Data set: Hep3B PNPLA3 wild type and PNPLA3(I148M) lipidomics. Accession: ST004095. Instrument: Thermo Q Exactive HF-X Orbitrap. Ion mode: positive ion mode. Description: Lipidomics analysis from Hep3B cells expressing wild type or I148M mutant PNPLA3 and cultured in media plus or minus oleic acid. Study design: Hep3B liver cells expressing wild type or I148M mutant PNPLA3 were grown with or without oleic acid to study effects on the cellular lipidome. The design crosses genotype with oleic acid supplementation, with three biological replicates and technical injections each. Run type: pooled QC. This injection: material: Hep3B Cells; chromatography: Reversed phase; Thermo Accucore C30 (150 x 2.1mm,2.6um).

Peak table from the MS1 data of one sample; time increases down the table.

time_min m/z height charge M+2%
14.07 729.6610 1.9e6 1 -
14.07 1005.8561 1.2e6 1 33
14.07 666.6012 9.7e5 - -
14.07 271.1514 8.0e5 - -
14.07 704.6304 7.8e5 - -
14.07 468.3893 6.3e5 - -
14.09 944.7031 8.0e5 1 -
14.10 707.6053 1.5e6 1 -
14.12 818.5662 2.5e6 1 -
14.12 686.5737 2.3e6 - -
14.12 691.5272 2.2e6 1 -
14.12 655.5658 1.7e6 1 -
14.12 641.5975 1.4e6 1 -
14.12 707.4972 1.3e6 1 -
14.12 665.5116 1.1e6 1 -
14.12 683.6570 9.0e5 - -
14.12 658.6248 8.9e5 1 -
14.14 772.6213 2.8e6 1 -
14.14 826.6312 2.5e6 1 -
14.14 768.5880 1.7e6 1 -
14.14 666.6583 9.5e5 1 -
14.14 369.3514 8.7e5 1 -
14.14 600.5718 8.7e5 1 -
14.14 640.5626 8.4e5 1 -
14.14 716.5528 7.2e5 - -
14.14 618.5823 6.4e5 1 -
14.14 754.5740 5.5e5 1 -
14.15 846.6002 7.0e6 1 -
14.15 888.6466 2.2e6 - -
14.15 860.6138 1.3e6 - -
14.17 712.5873 2.1e6 1 20
14.17 717.5426 2.0e6 - -
14.17 702.6511 1.2e6 - -
14.17 687.5764 1.1e6 1 -
14.17 910.6350 8.7e5 1 -
14.17 633.5813 7.4e5 1 -
14.18 792.5510 3.4e6 1 -
14.18 733.5166 7.9e5 - -
14.18 1540.1319 6.8e5 1 76
14.18 742.5724 6.1e5 - -
14.20 629.5500 3.4e6 1 -
14.20 1353.8620 1.4e6 1 -
14.20 889.6508 1.4e6 - -
14.20 866.2019 6.5e5 1 105
14.20 1370.8882 6.1e5 1 -
14.21 1120.7718 9.4e5 1 40
14.21 861.6175 8.8e5 - -
14.21 571.4607 8.3e5 - -
14.21 732.5891 7.7e5 - -
14.23 796.6206 6.0e6 - -
14.23 227.0702 1.4e6 - -
14.23 636.6034 5.6e5 - -
14.24 614.5478 3.1e6 1 -
14.24 1558.1777 7.5e5 1 -
14.26 574.5553 3.5e6 1 -
14.26 592.5660 3.4e6 1 -
14.26 890.6620 2.7e6 1 26
14.26 660.5555 1.0e6 1 -
14.27 807.6349 3.2e6 1 -
14.27 797.6241 2.7e6 1 -
14.27 822.6367 2.3e6 1 -
14.27 848.6119 1.7e6 1 -
14.27 852.6461 6.2e5 - -
14.27 1152.7970 5.6e5 - -
14.29 781.6195 3.6e6 - -
14.29 879.5876 6.6e5 - -
14.30 1198.0896 1.6e6 1 -
14.30 230.1236 5.8e5 - -
14.30 800.1071 5.6e5 - -
14.31 610.5395 4.8e6 1 -
14.31 605.5835 4.5e6 1 -
14.31 826.5724 4.4e6 1 23
14.31 820.5840 3.7e6 1 -
14.31 636.5555 2.9e6 - -
14.31 1398.1498 2.4e6 1 42
14.31 299.2578 2.0e6 - -
14.31 346.3329 1.3e6 - -
14.31 946.5709 7.8e5 - -
14.31 872.5669 7.1e5 - -
14.33 862.6307 2.4e6 1 -
14.33 667.5264 1.7e6 1 -
14.33 570.5471 1.5e6 - -
14.33 626.5135 1.3e6 - -
14.33 938.6747 1.2e6 - -
14.33 782.6205 1.2e6 1 -
14.33 579.5338 1.1e6 - -
14.33 1424.1625 1.0e6 1 -
14.33 313.2731 9.7e5 - -
14.33 681.5814 9.3e5 - -
14.33 1429.1181 8.2e5 - -
14.33 1610.2076 7.7e5 1 -
14.34 662.5716 3.8e6 1 -
14.34 756.6349 2.5e6 1 -
14.34 603.4949 7.4e5 - -
14.34 742.5354 6.3e5 - -
14.36 339.2888 1.1e6 - -
14.36 800.5537 9.2e5 - -
14.37 852.5869 2.5e6 1 -
14.37 1417.1177 8.9e5 - -
14.37 758.6054 8.6e5 - -
14.37 824.1068 7.8e5 - -
14.37 645.5448 7.2e5 - -
14.37 904.6002 5.6e5 - -
14.39 833.6507 5.8e6 1 -
14.39 1586.2100 3.0e6 1 42
14.39 1550.2077 2.5e6 1 45
14.39 1544.1579 1.7e6 1 53
14.39 598.5400 1.0e6 - -
14.39 756.4815 8.4e5 - -
14.39 778.6157 8.2e5 - -
14.39 1391.1018 7.9e5 1 -
14.39 1598.2071 7.0e5 - -
14.39 703.5729 6.9e5 - -
14.39 738.6230 6.6e5 - -
14.40 631.5651 7.6e6 1 13
14.40 794.5665 4.1e6 1 -
14.40 1508.1612 1.9e6 - -
14.40 1579.2325 9.9e5 - -
14.40 203.6543 7.6e5 - -
14.42 1560.1930 7.0e6 1 50
14.42 1602.2407 3.8e6 1 -
14.42 807.8746 1.7e6 1 -
14.42 1628.2524 1.3e6 1 79
14.42 813.1157 7.9e5 - -
14.42 1605.2511 7.4e5 - -
14.43 789.6552 4.3e6 - -
14.43 1518.1458 3.5e6 1 53
14.43 795.1302 3.2e6 - -
14.43 821.4706 1.8e6 - -
14.43 624.5553 1.2e6 - -
14.43 822.4851 9.8e5 - -
14.45 1576.2251 4.6e6 1 45
14.45 814.5411 2.3e6 1 -
14.45 214.4447 2.0e6 - -
14.45 1509.1633 1.7e6 1 -
14.45 302.7921 8.5e5 - -
14.45 203.6592 6.8e5 - -
14.46 788.5293 4.4e6 1 -
14.46 788.4566 1.1e6 3 -
14.46 784.5211 7.0e5 - -
14.46 748.5358 5.9e5 - -
14.48 788.7003 6.3e6 1 -
14.48 1582.1768 9.6e5 - -
14.49 782.1792 3.3e6 - -
14.49 818.5905 3.0e6 - -
14.49 808.6655 2.3e6 1 -
14.49 752.5687 2.0e6 - -
14.49 740.6408 1.7e6 - -
14.49 796.1455 1.6e6 - -
14.49 783.1713 1.5e6 - -
14.49 1514.1135 1.1e6 - -
14.51 1337.8658 4.4e6 1 39
14.51 1556.1618 1.5e6 1 -
14.51 1568.1648 1.4e6 1 45
14.51 659.5971 8.0e5 - -
14.51 830.5213 7.5e5 - -
14.52 844.6075 4.1e6 1 25
14.52 778.5751 2.2e6 - -
14.52 1359.8466 2.1e6 1 -
14.52 214.4415 1.6e6 - -
14.52 790.5357 1.3e6 - -
14.54 1354.8922 2.5e6 1 37
14.55 785.5884 4.5e6 - -
14.55 800.1075 1.2e6 - -
14.55 1610.2058 9.1e5 1 -
14.55 1172.7640 8.0e5 - -
14.55 1598.2040 6.8e5 - -
14.57 858.6684 1.0e6 - -
14.57 1217.9079 8.3e5 - -
14.58 1150.7823 5.9e6 1 31
14.58 809.5866 8.6e5 - -
14.58 762.6816 7.7e5 - -
14.58 782.6198 7.2e5 - -
14.58 794.6226 6.6e5 - -
14.58 703.6544 6.1e5 - -
14.58 891.6658 5.9e5 - -
14.60 860.2508 9.6e5 - -
14.60 806.5681 6.9e5 - -
14.60 703.5394 5.5e5 - -
14.61 848.6159 3.2e6 1 20
14.61 811.0995 9.3e5 - -
14.61 892.6052 9.0e5 1 -
14.61 1204.9032 8.7e5 - -
14.61 1599.2037 7.4e5 - -
14.61 788.2108 7.3e5 - -
14.61 886.6271 6.2e5 - -
14.61 626.5861 5.9e5 - -
14.61 904.6023 5.8e5 - -
14.63 832.6543 2.6e6 - -
14.63 878.5859 1.5e6 1 -
14.63 819.5945 1.5e6 1 -
14.63 788.5044 8.2e5 - -
14.63 644.5968 7.6e5 - -
14.63 567.5731 6.5e5 - -
14.63 703.5737 5.6e5 - -
14.64 859.2510 1.5e6 - -
14.64 861.2486 9.3e5 1 -
14.66 766.5732 6.0e5 - -
14.67 600.4679 1.3e6 - -
14.67 805.6343 7.0e5 - -
